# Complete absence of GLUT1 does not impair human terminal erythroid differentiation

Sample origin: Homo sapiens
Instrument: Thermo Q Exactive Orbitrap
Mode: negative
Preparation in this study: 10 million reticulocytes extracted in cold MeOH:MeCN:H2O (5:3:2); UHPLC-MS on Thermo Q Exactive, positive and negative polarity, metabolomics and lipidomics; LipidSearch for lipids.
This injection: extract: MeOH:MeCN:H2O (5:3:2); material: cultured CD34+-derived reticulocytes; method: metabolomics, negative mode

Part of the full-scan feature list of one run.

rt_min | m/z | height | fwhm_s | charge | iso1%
0.58 | 505.9879 | 1.6e6 | 2 | 1 | 13
0.58 | 292.9233 | 9.0e5 | 2 | - | -
0.58 | 426.0221 | 6.8e5 | 3 | 1 | 12
0.58 | 314.9052 | 5.9e5 | 2 | - | -
0.58 | 158.9242 | 5.4e5 | 2 | - | -
0.58 | 289.0329 | 5.0e5 | 3 | 1 | 8
0.58 | 412.8822 | 2.1e5 | 2 | - | -
0.58 | 267.0720 | 1.4e5 | 2 | - | -
0.58 | 488.8773 | 1.2e5 | 1 | - | -
0.58 | 454.1503 | 9.9e4 | 2 | - | -
0.58 | 604.0698 | 8.3e4 | 4 | 1 | 20
0.59 | 174.9458 | 1.1e5 | 3 | - | -
0.59 | 96.9680 | 5.2e7 | 3 | 1 | 0
0.59 | 78.9574 | 1.1e7 | 3 | - | -
0.59 | 132.9449 | 4.7e6 | 2 | - | -
0.59 | 132.0288 | 3.4e6 | 3 | 1 | 4
0.59 | 195.0501 | 2.8e6 | 3 | 1 | 8
0.59 | 134.9419 | 1.7e6 | 2 | - | -
0.59 | 135.0285 | 1.4e6 | 3 | 1 | 5
0.59 | 216.9278 | 9.8e5 | 2 | - | -
0.59 | 177.0394 | 8.0e5 | 3 | 1 | 7
0.59 | 165.0393 | 6.1e5 | 3 | - | -
0.59 | 146.0446 | 4.2e5 | 3 | - | -
0.59 | 198.9170 | 4.0e5 | 1 | - | -
0.59 | 149.0443 | 3.8e5 | 3 | - | -
0.59 | 87.0072 | 3.2e5 | 5 | - | -
0.59 | 336.8871 | 3.0e5 | 1 | - | -
0.59 | 88.0388 | 2.3e5 | 2 | - | -
0.59 | 191.0551 | 2.2e5 | 3 | - | -
0.59 | 452.1343 | 1.3e5 | 3 | - | -
0.59 | 527.9701 | 1.1e5 | 1 | - | -
0.59 | 261.0280 | 1.1e5 | 2 | - | -
0.59 | 75.0071 | 9.3e4 | 5 | - | -
0.59 | 70.9444 | 8.4e4 | 1 | - | -
0.59 | 142.9735 | 7.5e4 | 13 | - | -
0.60 | 154.9270 | 4.2e6 | 1 | - | -
0.60 | 212.8861 | 1.8e6 | 1 | - | -
0.60 | 156.9240 | 1.4e6 | 1 | - | -
0.60 | 136.9163 | 5.5e5 | 1 | - | -
0.60 | 162.8412 | 3.9e5 | 1 | - | -
0.60 | 164.8386 | 3.7e5 | 1 | - | -
0.60 | 274.8869 | 3.0e5 | 1 | - | -
0.60 | 105.0178 | 2.7e5 | 1 | - | -
0.60 | 290.0880 | 1.9e5 | 2 | - | -
0.60 | 165.8362 | 1.5e5 | 1 | - | -
0.60 | 166.8341 | 1.5e5 | 1 | - | -
0.60 | 144.8683 | 1.3e5 | 1 | - | -
0.60 | 190.8914 | 1.1e5 | 1 | - | -
0.60 | 448.0038 | 7.3e4 | 1 | - | -
0.60 | 72.9415 | 7.2e4 | 1 | - | -
0.60 | 92.9264 | 3.2e7 | 1 | - | -
0.60 | 94.9235 | 2.2e7 | 1 | - | -
0.60 | 268.8007 | 7.3e6 | 1 | - | -
0.60 | 270.7978 | 4.9e6 | 1 | - | -
0.60 | 266.8037 | 4.5e6 | 1 | - | -
0.60 | 150.8854 | 3.4e6 | 1 | - | -
0.60 | 152.8824 | 3.3e6 | 1 | - | -
0.60 | 210.8416 | 2.1e6 | 1 | - | -
0.60 | 208.8445 | 1.7e6 | 1 | - | -
0.60 | 272.7949 | 1.6e6 | 1 | - | -
0.60 | 326.7594 | 1.4e6 | 1 | - | -
0.60 | 328.7564 | 1.1e6 | 1 | - | -
0.60 | 212.8387 | 1.0e6 | 1 | - | -
0.60 | 154.8795 | 1.0e6 | 1 | - | -
0.60 | 284.7748 | 9.4e5 | 1 | - | -
0.60 | 324.7623 | 6.8e5 | 1 | - | -
0.60 | 286.7719 | 6.7e5 | 1 | - | -
0.60 | 282.7777 | 6.0e5 | 1 | - | -
0.60 | 108.9004 | 5.8e5 | 2 | - | -
0.60 | 384.7180 | 5.7e5 | 1 | - | -
0.60 | 234.8683 | 5.3e5 | 2 | - | -
0.60 | 560.5905 | 5.2e5 | 1 | - | -
0.60 | 386.7151 | 4.9e5 | 1 | - | -
0.60 | 576.5647 | 4.8e5 | 1 | - | -
0.60 | 292.8274 | 4.5e5 | 1 | - | -
0.60 | 294.8243 | 4.1e5 | 1 | - | -
0.60 | 236.8654 | 3.8e5 | 2 | - | -
0.60 | 110.8974 | 3.6e5 | 2 | - | -
0.60 | 352.7830 | 3.4e5 | 1 | - | -
0.60 | 330.8010 | 3.4e5 | 1 | - | -
0.60 | 350.7859 | 2.6e5 | 1 | - | -
0.60 | 274.7921 | 2.3e5 | 1 | - | -
0.60 | 468.7000 | 1.9e5 | 1 | - | -
0.60 | 354.7800 | 1.5e5 | 1 | - | -
0.60 | 296.8212 | 1.5e5 | 1 | - | -
0.60 | 347.0398 | 1.1e5 | 1 | - | -
0.60 | 104.0338 | 8.8e4 | 2 | - | -
0.60 | 166.8595 | 8.7e4 | 1 | - | -
0.61 | 128.0339 | 1.9e6 | 2 | 1 | 7
0.61 | 306.0764 | 1.8e6 | 2 | 1 | 10
0.61 | 278.8295 | 9.6e5 | 1 | - | -
0.61 | 292.8453 | 8.5e5 | 1 | - | -
0.61 | 146.9818 | 7.4e5 | 2 | - | -
0.61 | 276.8325 | 7.0e5 | 1 | - | -
0.61 | 290.8483 | 6.9e5 | 1 | - | -
0.61 | 280.8266 | 4.2e5 | 1 | - | -
0.61 | 294.8422 | 3.7e5 | 1 | - | -
0.61 | 185.9930 | 3.6e5 | 1 | - | -
0.61 | 148.9788 | 2.5e5 | 1 | - | -
0.61 | 386.0171 | 2.5e5 | 1 | - | -
